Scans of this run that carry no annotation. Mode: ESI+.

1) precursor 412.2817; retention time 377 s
(107.086, 41);(135.118, 54);(147.119, 54);(149.134, 41);(161.134, 65);(163.149, 48);(175.148, 36);(195.139, 77)
(215.180, 62);(221.155, 60);(229.198, 36);(235.170, 69);(247.168, 37);(261.184, 37);(263.199, 33);(275.202, 57)
(339.269, 99);(357.279, 1000);(358.283, 273);(359.284, 56);(395.227, 33);(397.312, 65)

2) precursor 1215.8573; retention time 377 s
(357.275, 36);(375.295, 45);(383.331, 54);(431.255, 47);(432.256, 39);(785.582, 56);(786.607, 30);(823.539, 1000)
(824.545, 468);(825.547, 178);(826.546, 47);(829.557, 153);(829.653, 38);(830.555, 38)

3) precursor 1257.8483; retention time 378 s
(473.241, 1000);(474.243, 251);(475.240, 316);(476.242, 85);(829.557, 43);(865.534, 268);(866.537, 166);(867.531, 130)
(868.535, 43)

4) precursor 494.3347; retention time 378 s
(84.081, 49);(86.096, 46);(95.089, 47);(104.106, 284);(115.075, 40);(123.117, 55);(124.999, 95);(149.133, 88)
(165.090, 65);(175.143, 39);(179.069, 40);(184.074, 1000);(185.082, 46);(193.084, 41);(199.036, 38);(203.108, 37)
(222.134, 44);(258.108, 93);(431.251, 56);(437.264, 103);(476.324, 69);(479.312, 46)

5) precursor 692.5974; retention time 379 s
(252.268, 52);(282.280, 1000);(283.283, 158);(300.290, 161);(301.295, 32);(357.286, 36)

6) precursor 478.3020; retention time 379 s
(82.944, 53);(84.082, 48);(98.061, 48);(109.103, 75);(131.087, 44);(165.092, 122);(181.081, 46);(184.076, 54)
(219.110, 50);(306.279, 1000);(307.281, 303);(323.160, 58);(357.280, 58);(395.232, 81);(413.245, 113);(414.249, 44)
(416.284, 57);(431.250, 341);(432.243, 73);(437.265, 206);(449.258, 169);(450.253, 53)

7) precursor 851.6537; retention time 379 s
(123.041, 42);(195.100, 47);(223.092, 43);(267.123, 76);(285.243, 46);(357.277, 162);(413.225, 55);(413.266, 235)
(414.269, 73);(415.284, 197);(416.286, 74);(419.210, 45);(439.255, 55);(457.213, 121);(457.291, 67);(459.221, 71)
(459.346, 1000);(460.243, 49);(460.350, 353);(462.260, 180);(477.350, 42);(539.201, 55)

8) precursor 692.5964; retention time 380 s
(252.266, 36);(282.280, 1000);(283.282, 212);(284.280, 32);(300.292, 129);(309.167, 36);(357.275, 38)

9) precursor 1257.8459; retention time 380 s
(471.227, 116);(472.232, 37);(473.241, 1000);(473.330, 75);(474.244, 166);(475.240, 264);(476.242, 51);(807.585, 49)
(829.546, 49);(863.520, 86);(864.520, 62);(865.532, 248);(865.611, 37);(865.916, 33);(866.536, 171);(867.531, 146)
(868.520, 30)

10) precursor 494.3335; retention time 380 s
(84.086, 74);(86.095, 67);(104.105, 221);(107.085, 59);(123.041, 91);(125.000, 100);(135.116, 101);(137.057, 54)
(169.018, 67);(177.093, 56);(179.106, 55);(184.072, 1000);(224.178, 55);(321.255, 57);(331.225, 54);(347.168, 60)
(413.242, 108);(415.269, 70);(431.248, 71);(437.272, 88);(476.316, 117);(491.292, 65)

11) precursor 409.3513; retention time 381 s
(81.070, 128);(84.081, 1000);(93.070, 84);(95.086, 126);(105.072, 74);(107.086, 111);(109.066, 93);(109.102, 164)
(121.101, 113);(123.117, 71);(130.087, 504);(131.089, 113);(135.116, 86);(145.102, 78);(147.115, 174);(149.136, 80)
(159.117, 103);(161.132, 106);(225.165, 93);(337.258, 95);(355.263, 142);(357.279, 242)

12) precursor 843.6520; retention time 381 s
(197.079, 87);(309.154, 85);(357.276, 184);(383.329, 103);(395.292, 316);(396.300, 115);(397.311, 874);(398.315, 163)
(399.318, 96);(409.342, 91);(413.265, 127);(413.306, 173);(414.302, 94);(415.286, 93);(415.323, 1000);(416.321, 250)
(449.246, 86);(449.286, 99);(451.208, 79);(453.211, 89);(453.315, 88);(839.492, 88)

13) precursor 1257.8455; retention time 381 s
(471.229, 60);(473.178, 51);(473.240, 1000);(473.327, 79);(474.242, 199);(475.236, 255);(476.244, 92);(863.514, 111)
(864.539, 55);(865.532, 195);(866.535, 147);(867.524, 163);(868.521, 76)

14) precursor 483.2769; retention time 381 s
(95.088, 71);(117.070, 67);(123.043, 57);(181.082, 71);(184.073, 72);(185.129, 65);(193.085, 54);(237.110, 95)
(308.288, 55);(435.246, 277);(437.267, 1000);(438.267, 249);(439.273, 99)

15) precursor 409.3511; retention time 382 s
(84.081, 1000);(85.084, 132);(93.070, 90);(95.087, 134);(109.103, 114);(121.102, 82);(130.087, 550);(131.089, 95)
(133.102, 74);(135.118, 170);(145.103, 73);(147.111, 95);(149.134, 69);(159.118, 70);(179.066, 67);(189.158, 75)
(213.167, 101);(247.175, 72);(261.188, 77);(337.259, 71);(357.276, 169);(358.282, 82)

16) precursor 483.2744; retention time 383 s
(86.100, 81);(104.108, 392);(157.100, 53);(184.075, 1000);(185.077, 59);(214.118, 61);(237.124, 61);(258.114, 58)
(277.141, 71);(285.184, 62);(299.261, 87);(435.241, 71);(437.264, 667);(438.269, 213);(439.270, 68);(445.205, 61)
(464.317, 75);(480.269, 59);(481.289, 59)

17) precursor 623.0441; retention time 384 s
(246.039, 46);(289.943, 53);(311.951, 52);(331.952, 69);(333.952, 58);(351.958, 52);(353.953, 40);(393.973, 190)
(395.968, 51);(413.977, 70);(415.973, 112);(455.989, 156);(457.983, 47);(475.994, 212);(477.990, 340);(540.007, 1000)
(541.010, 98);(558.020, 272)

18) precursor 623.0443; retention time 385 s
(269.999, 37);(290.928, 40);(291.940, 49);(331.953, 87);(351.958, 64);(393.970, 241);(413.977, 111);(415.974, 140)
(455.987, 181);(457.983, 80);(475.993, 166);(477.989, 388);(478.982, 54);(540.006, 1000);(541.009, 92);(558.018, 305)
(559.016, 36)

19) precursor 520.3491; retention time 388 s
(86.097, 106);(95.087, 35);(104.107, 385);(125.000, 67);(184.074, 1000);(185.076, 49);(337.275, 44);(502.332, 36)
(517.348, 76)

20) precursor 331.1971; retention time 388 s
(131.049, 83);(149.060, 153);(165.090, 85);(169.098, 93);(173.060, 285);(183.079, 144);(187.076, 123);(191.108, 245)
(197.099, 112);(200.083, 125);(201.087, 85);(203.106, 89);(205.120, 93);(215.107, 1000);(216.112, 89);(217.124, 132)
(225.125, 237);(229.124, 196);(243.136, 213);(257.186, 85);(267.174, 425);(285.185, 337)

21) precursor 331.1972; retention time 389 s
(149.060, 146);(157.063, 94);(165.092, 127);(169.063, 171);(169.101, 139);(173.059, 286);(175.074, 139);(187.073, 119)
(191.106, 548);(197.097, 285);(200.083, 278);(201.090, 116);(205.123, 98);(215.106, 1000);(216.113, 171);(217.122, 165)
(225.127, 354);(229.121, 248);(242.129, 164);(243.140, 127);(267.175, 393);(285.183, 444)

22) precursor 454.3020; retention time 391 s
(81.063, 43);(83.087, 69);(85.103, 86);(95.084, 59);(107.085, 81);(109.103, 72);(121.103, 41);(123.023, 48)
(123.115, 39);(124.046, 54);(133.103, 76);(135.116, 52);(165.090, 119);(227.035, 43);(239.233, 62);(249.187, 40)
(257.246, 78);(282.279, 1000);(283.289, 103);(313.273, 229);(383.330, 81);(384.329, 62)

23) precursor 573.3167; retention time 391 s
(71.086, 73);(85.102, 58);(95.089, 47);(97.102, 72);(98.986, 81);(155.011, 141);(173.018, 58);(257.140, 51)
(271.118, 59);(313.273, 1000);(314.281, 159);(315.272, 69);(355.267, 96)

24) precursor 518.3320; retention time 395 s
(81.071, 88);(86.096, 195);(87.099, 45);(95.086, 77);(104.108, 119);(115.076, 40);(146.983, 887);(147.984, 49)
(164.995, 50);(181.082, 39);(184.072, 260);(185.081, 39);(233.116, 41);(257.247, 69);(279.131, 40);(313.273, 1000)
(314.278, 275);(315.278, 39);(459.248, 635);(460.246, 177);(515.335, 64);(518.324, 176)

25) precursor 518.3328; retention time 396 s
(85.102, 40);(86.098, 167);(95.085, 63);(104.109, 40);(146.982, 1000);(149.132, 37);(164.990, 42);(184.073, 125)
(257.250, 75);(258.254, 50);(259.138, 35);(313.275, 652);(314.278, 199);(459.249, 422);(460.251, 95);(461.250, 36)
(516.352, 65)

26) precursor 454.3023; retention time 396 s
(67.056, 85);(81.071, 66);(83.086, 61);(95.088, 61);(123.043, 109);(145.103, 92);(155.011, 51);(165.126, 63)
(209.080, 62);(282.280, 449);(283.279, 78);(313.277, 1000);(314.280, 256)

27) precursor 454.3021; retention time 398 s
(71.087, 52);(81.071, 91);(83.089, 51);(95.087, 87);(97.102, 83);(98.986, 48);(103.072, 55);(107.085, 52)
(109.103, 59);(123.043, 55);(155.011, 68);(177.127, 55);(239.233, 44);(247.150, 56);(282.280, 439);(283.285, 77)
(313.275, 1000);(314.278, 314);(437.337, 48)

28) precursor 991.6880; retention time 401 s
(104.108, 100);(184.073, 63);(478.327, 37);(496.339, 1000);(497.342, 257);(498.349, 66);(518.319, 157);(519.322, 62)
(599.440, 30)

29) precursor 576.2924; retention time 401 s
(86.099, 61);(99.044, 48);(104.108, 593);(105.110, 51);(140.068, 57);(146.981, 86);(153.054, 45);(162.950, 55)
(268.024, 42);(313.275, 57);(314.281, 44);(377.269, 48);(459.249, 1000);(460.254, 285);(461.258, 47);(467.200, 52)
(475.220, 53);(478.257, 78);(497.319, 55);(518.323, 463);(519.328, 47);(534.280, 44)

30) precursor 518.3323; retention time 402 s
(86.098, 51);(104.107, 429);(146.982, 212);(313.275, 228);(314.279, 41);(459.249, 1000);(460.253, 239)

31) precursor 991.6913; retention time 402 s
(104.107, 97);(184.073, 49);(496.341, 1000);(497.344, 261);(498.346, 32);(518.321, 146);(519.326, 53)

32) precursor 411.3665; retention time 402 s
(84.081, 1000);(85.086, 38);(91.055, 31);(95.085, 57);(97.102, 36);(109.103, 44);(121.102, 34);(129.102, 44)
(130.087, 532);(131.090, 61);(135.117, 53);(147.115, 164);(320.259, 38)

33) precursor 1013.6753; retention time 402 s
(104.109, 185);(459.255, 92);(460.256, 35);(496.334, 107);(518.322, 1000);(519.325, 253);(520.330, 55);(578.277, 30)

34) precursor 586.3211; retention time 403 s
(104.107, 250);(137.058, 55);(140.072, 75);(146.060, 325);(147.065, 96);(184.080, 67);(190.048, 84);(208.066, 56)
(237.112, 68);(311.157, 93);(313.276, 111);(314.282, 105);(355.262, 64);(385.345, 62);(415.225, 62);(437.202, 85)
(459.248, 1000);(460.250, 312);(479.337, 59);(518.325, 321);(519.320, 148)

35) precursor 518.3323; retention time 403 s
(86.098, 68);(104.108, 438);(146.982, 230);(184.074, 46);(313.274, 190);(314.277, 47);(459.249, 1000);(460.252, 272)

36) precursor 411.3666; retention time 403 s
(84.081, 1000);(85.084, 53);(91.056, 34);(95.088, 34);(97.102, 37);(109.104, 34);(129.104, 35);(130.087, 368)
(131.088, 65);(133.102, 36);(135.117, 32);(147.113, 99);(162.951, 31);(320.262, 104)

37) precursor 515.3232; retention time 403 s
(86.097, 88);(104.107, 481);(146.980, 54);(313.275, 66);(459.249, 1000);(460.251, 176)

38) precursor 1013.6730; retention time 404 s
(104.108, 264);(459.248, 44);(496.342, 99);(497.344, 64);(518.271, 51);(518.323, 1000);(519.324, 202);(520.329, 52)

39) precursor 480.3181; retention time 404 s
(95.089, 93);(99.049, 53);(119.087, 68);(123.042, 55);(147.119, 54);(165.091, 490);(177.091, 90);(179.102, 67)
(193.081, 70);(237.114, 59);(249.107, 54);(308.295, 1000);(309.298, 224);(477.295, 62)

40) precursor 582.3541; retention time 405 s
(95.086, 66);(101.062, 52);(104.108, 366);(146.062, 108);(146.981, 67);(147.064, 52);(162.056, 984);(190.050, 498)
(208.062, 1000);(247.165, 79);(251.135, 53);(295.151, 61);(311.190, 78);(354.116, 60);(357.280, 354);(358.284, 87)
(459.252, 211);(460.247, 96);(478.252, 77);(493.363, 67);(518.323, 193);(580.371, 60)

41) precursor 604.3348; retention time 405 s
(115.074, 55);(123.041, 68);(177.113, 52);(230.042, 1000);(231.047, 133);(251.130, 57);(313.038, 68);(397.272, 70)
(441.283, 50)

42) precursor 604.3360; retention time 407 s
(165.088, 39);(167.086, 32);(180.101, 163);(230.042, 358);(285.163, 64);(303.172, 147);(311.134, 36);(313.156, 1000)
(314.158, 165);(459.255, 42);(478.232, 79);(479.237, 64)

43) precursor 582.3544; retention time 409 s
(95.091, 35);(104.110, 55);(121.065, 43);(123.079, 37);(135.117, 83);(144.043, 35);(146.061, 47);(149.133, 76)
(162.055, 1000);(163.058, 108);(190.052, 550);(191.054, 122);(193.083, 37);(208.062, 639);(209.065, 85);(210.070, 43)
(215.181, 35);(357.277, 230);(358.286, 82);(537.266, 46);(558.019, 37);(564.332, 50)

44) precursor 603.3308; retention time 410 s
(180.102, 117);(230.041, 121);(285.158, 33);(303.172, 31);(313.155, 1000);(314.158, 231);(478.236, 170);(479.234, 52)

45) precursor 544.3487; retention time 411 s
(86.098, 48);(104.107, 311);(111.117, 72);(123.044, 74);(146.983, 190);(181.085, 61);(324.101, 52);(339.290, 141)
(340.295, 49);(441.247, 76);(485.265, 1000);(486.262, 87);(521.312, 56);(544.342, 122)

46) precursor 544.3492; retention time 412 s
(86.096, 61);(104.108, 370);(142.944, 51);(146.981, 66);(283.113, 60);(339.292, 158);(485.262, 1000);(486.265, 331)

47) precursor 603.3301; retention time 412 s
(104.108, 93);(123.042, 43);(180.102, 172);(203.060, 35);(230.045, 154);(251.130, 35);(258.109, 35);(311.144, 94)
(313.156, 1000);(314.158, 214);(315.158, 78);(328.118, 40);(478.237, 240);(485.263, 67);(486.265, 41);(544.331, 77)
(586.307, 35);(601.405, 46)

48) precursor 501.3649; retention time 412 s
(86.097, 154);(104.107, 224);(105.110, 175);(128.955, 161);(184.071, 242);(185.081, 141);(274.298, 143);(443.264, 143)
(445.267, 1000);(446.271, 221);(469.368, 150);(499.375, 364)

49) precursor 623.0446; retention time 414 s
(289.944, 80);(331.954, 87);(351.960, 65);(353.957, 54);(373.964, 49);(393.974, 170);(413.977, 87);(415.971, 122)
(455.986, 166);(457.978, 53);(475.992, 233);(477.990, 336);(478.984, 80);(540.006, 1000);(541.005, 124);(558.019, 327)

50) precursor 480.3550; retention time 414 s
(69.070, 43);(86.097, 479);(90.979, 65);(95.086, 79);(97.099, 43);(104.108, 1000);(105.110, 44);(109.101, 50)
(125.001, 794);(135.080, 57);(137.094, 43);(165.092, 407);(166.064, 182);(181.026, 351);(182.030, 46);(184.074, 924)
(189.128, 68);(191.106, 44);(205.125, 59);(213.131, 46);(240.103, 246);(308.300, 82)

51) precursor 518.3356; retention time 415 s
(86.097, 141);(97.108, 53);(104.107, 209);(181.082, 52);(184.074, 1000);(185.080, 97);(205.121, 50);(233.118, 66)
(258.112, 66);(291.198, 60);(313.273, 50);(459.250, 94);(515.320, 202);(516.318, 53);(516.376, 52)

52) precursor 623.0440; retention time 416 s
(269.937, 58);(289.945, 68);(331.953, 54);(333.952, 47);(393.972, 197);(413.977, 118);(415.973, 134);(455.990, 153)
(457.982, 72);(475.995, 248);(477.987, 372);(478.990, 71);(540.004, 1000);(541.010, 122);(558.016, 340)

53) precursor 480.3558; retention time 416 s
(81.070, 76);(86.097, 217);(95.085, 93);(97.103, 77);(104.107, 1000);(107.086, 60);(109.102, 59);(123.120, 77)
(125.002, 278);(137.133, 83);(139.075, 59);(165.091, 595);(181.026, 100);(184.073, 702);(187.110, 66);(191.106, 63)
(203.111, 64);(205.120, 135);(219.142, 60);(231.140, 74);(240.103, 104);(313.276, 79)

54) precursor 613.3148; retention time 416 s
(104.108, 37);(181.084, 55);(226.084, 32);(285.163, 33);(313.155, 1000);(314.157, 323);(357.158, 32);(551.213, 32)
(610.343, 132);(613.320, 42)

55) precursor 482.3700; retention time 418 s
(86.097, 191);(95.086, 93);(104.107, 707);(109.101, 100);(110.061, 97);(121.102, 112);(125.001, 203);(137.095, 103)
(149.099, 182);(163.114, 103);(165.091, 1000);(166.095, 176);(177.092, 159);(184.073, 462);(191.108, 203);(205.122, 148)
(231.141, 125);(313.273, 173);(321.257, 105);(339.270, 173);(425.345, 92);(480.342, 203)

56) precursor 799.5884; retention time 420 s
(121.064, 31);(137.056, 37);(213.166, 34);(245.153, 37);(337.254, 64);(353.252, 45);(355.266, 1000);(356.269, 382)
(357.273, 47);(373.272, 230);(374.282, 66);(709.526, 43);(727.525, 113);(745.534, 48);(746.545, 43)

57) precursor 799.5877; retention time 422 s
(211.092, 63);(353.255, 91);(355.230, 84);(355.265, 1000);(356.267, 420);(357.273, 88);(369.185, 61);(373.276, 118)
(374.280, 75);(391.292, 59);(710.525, 88);(728.547, 66);(746.548, 54)

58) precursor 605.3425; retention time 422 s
(81.070, 41);(124.078, 41);(180.106, 222);(184.044, 65);(229.153, 67);(303.178, 78);(313.156, 1000);(314.159, 162)
(332.164, 44);(478.237, 155)

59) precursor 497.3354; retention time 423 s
(86.096, 125);(90.976, 109);(104.107, 408);(123.042, 228);(124.038, 109);(125.001, 119);(165.095, 119);(181.085, 97)
(184.072, 1000);(201.070, 100);(209.078, 90);(313.276, 151)

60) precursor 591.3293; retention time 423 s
(133.105, 65);(165.099, 72);(180.103, 570);(217.084, 45);(263.104, 47);(278.889, 46);(293.143, 49);(299.058, 53)
(299.141, 1000);(300.139, 217);(301.152, 403);(302.150, 71);(326.163, 59);(349.185, 59)

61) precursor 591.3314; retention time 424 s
(180.102, 361);(257.187, 43);(287.151, 47);(299.141, 1000);(300.145, 199);(301.155, 283);(365.152, 46);(471.292, 45)
(510.220, 54);(545.231, 76);(551.264, 53);(591.323, 55)

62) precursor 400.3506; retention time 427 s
(85.029, 1000);(86.032, 72);(107.085, 44);(132.036, 41);(144.102, 164);(161.132, 63);(200.127, 37);(241.192, 45)
(337.212, 61);(341.267, 71);(343.221, 77)

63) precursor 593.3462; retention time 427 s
(180.103, 381);(181.106, 88);(299.139, 257);(300.142, 151);(301.154, 1000);(302.158, 253);(303.168, 77);(304.176, 75)
(305.184, 30);(343.169, 32)

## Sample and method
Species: Homo sapiens
Instrument: maXis
Material: feces
Clinical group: ulcerative colitis
Dataset: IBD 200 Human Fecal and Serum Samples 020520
